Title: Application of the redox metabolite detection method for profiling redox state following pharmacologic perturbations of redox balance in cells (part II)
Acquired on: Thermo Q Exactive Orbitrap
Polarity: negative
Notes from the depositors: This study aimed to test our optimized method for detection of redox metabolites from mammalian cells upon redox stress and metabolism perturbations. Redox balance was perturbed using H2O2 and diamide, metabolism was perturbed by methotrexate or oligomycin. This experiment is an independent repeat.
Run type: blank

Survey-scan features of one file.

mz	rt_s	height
298.247	33	1.4e4
390.832	33	1.3e4
152.072	35	2.7e4
130.096	35	2.0e4
461.334	35	1.9e4
194.940	35	1.9e4
377.143	35	1.8e4
290.902	35	1.8e4
215.129	35	1.7e4
328.169	35	1.6e4
243.179	35	1.4e4
276.902	35	1.3e4
370.873	35	1.3e4
125.024	36	2.4e4
235.182	36	2.0e4
309.280	36	2.0e4
180.989	36	2.0e4
351.162	36	1.9e4
123.056	36	1.9e4
170.102	38	2.9e4
259.106	38	2.6e4
262.908	38	2.3e4
126.031	38	2.2e4
423.234	38	1.9e4
353.201	38	1.9e4
227.093	38	1.8e4
241.181	38	1.7e4
223.109	38	1.6e4
523.940	38	1.6e4
433.950	38	1.6e4
213.077	38	1.5e4
166.045	38	1.4e4
85.004	38	1.3e4
471.141	38	1.3e4
360.889	39	2.9e4
416.842	39	2.9e4
257.982	39	2.7e4
254.919	39	2.6e4
213.150	39	2.2e4
137.987	39	1.8e4
